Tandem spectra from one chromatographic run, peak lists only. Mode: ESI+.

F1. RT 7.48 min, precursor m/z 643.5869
207.1030;82 | 263.1747;102 | 333.1698;113 | 373.2975;176 | 378.2208;100 | 389.2876;150 | 391.3060;1000 | 392.3094;393 | 393.3095;82 | 394.9076;93 | 406.2831;110 | 407.2899;166 | 409.3023;142 | 643.5880;360

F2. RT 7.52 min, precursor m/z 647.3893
177.1266;1000 | 178.1309;254 | 207.1038;494 | 208.1035;139 | 217.1253;143 | 218.1287;84 | 263.1613;797 | 264.1672;111 | 313.1563;102 | 391.3051;190 | 392.3074;230 | 393.3116;79 | 408.3044;111 | 644.5813;179

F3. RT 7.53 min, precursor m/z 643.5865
176.0832;77 | 177.1218;116 | 204.0905;77 | 217.1193;122 | 263.1605;189 | 312.7471;83 | 322.1818;104 | 373.2919;85 | 391.3049;1000 | 392.3052;441 | 393.3077;126 | 399.1073;80 | 407.2908;183 | 643.5825;297

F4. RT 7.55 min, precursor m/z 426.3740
187.1534;66 | 206.1258;66 | 220.0898;61 | 261.2461;84 | 324.3344;77 | 328.3004;564 | 329.3006;68 | 330.2373;57 | 354.3105;123 | 355.2246;80 | 356.3326;103 | 357.3438;64 | 383.2532;54 | 426.3725;1000

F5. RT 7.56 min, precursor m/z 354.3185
194.9811;403 | 226.2030;437 | 248.1012;470 | 248.2442;370 | 254.0536;481 | 277.0985;569 | 290.2892;437 | 295.2014;795 | 310.3101;1000 | 310.3462;884 | 313.2936;398 | 331.2005;475 | 336.1728;392 | 338.3384;608

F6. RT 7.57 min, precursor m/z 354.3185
229.0744;509 | 230.0109;503 | 231.2148;566 | 242.2826;497 | 245.2256;890 | 255.2154;619 | 301.2509;1000 | 310.3412;416 | 319.2009;445 | 324.3229;751 | 327.2262;416 | 329.1753;659 | 338.3393;566 | 354.3205;428

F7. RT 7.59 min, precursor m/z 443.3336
185.8309;50 | 238.1344;57 | 254.9790;50 | 279.0880;87 | 291.0940;41 | 293.9924;48 | 307.1999;61 | 328.0243;41 | 337.1972;43 | 370.0429;41 | 370.2735;57 | 401.3088;53 | 440.3354;46 | 443.3340;1000

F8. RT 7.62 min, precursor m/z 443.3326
186.0392;74 | 188.1466;63 | 201.1447;50 | 211.1772;75 | 312.0468;48 | 329.2808;53 | 338.2119;49 | 340.3276;68 | 363.1641;45 | 386.3176;48 | 417.2976;55 | 423.3181;49 | 424.1609;45 | 443.3347;1000

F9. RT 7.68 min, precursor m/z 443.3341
173.1277;52 | 221.1836;54 | 228.9271;60 | 239.1255;55 | 256.0773;46 | 273.0243;48 | 315.2393;46 | 327.1959;58 | 345.1499;60 | 345.1880;44 | 363.1607;74 | 383.1513;43 | 388.3167;47 | 443.3335;1000

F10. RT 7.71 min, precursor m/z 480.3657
211.1306;167 | 222.1857;115 | 223.0644;150 | 225.0507;174 | 268.9689;145 | 292.2227;161 | 293.1981;107 | 293.2309;566 | 299.0630;163 | 300.0678;229 | 365.0426;105 | 388.2629;157 | 463.3629;124 | 480.3640;1000

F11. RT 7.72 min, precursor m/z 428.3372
221.1895;91 | 245.2281;113 | 259.2472;64 | 271.1873;78 | 293.2516;100 | 302.2934;115 | 311.1843;126 | 311.2939;1000 | 312.2972;145 | 319.2907;82 | 325.3363;90 | 413.2655;109 | 414.2740;94 | 426.3731;147

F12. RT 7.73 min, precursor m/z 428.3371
211.1533;159 | 218.2046;178 | 223.2056;156 | 245.2220;158 | 277.2073;204 | 299.0955;167 | 311.2934;1000 | 312.2934;304 | 319.2984;272 | 328.2977;328 | 373.1690;137 | 374.2176;138 | 413.2653;457 | 426.3732;341

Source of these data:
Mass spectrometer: maXis
Run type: blank
Method: C18 reversed phase, ESI, maXis Q-TOF
Project: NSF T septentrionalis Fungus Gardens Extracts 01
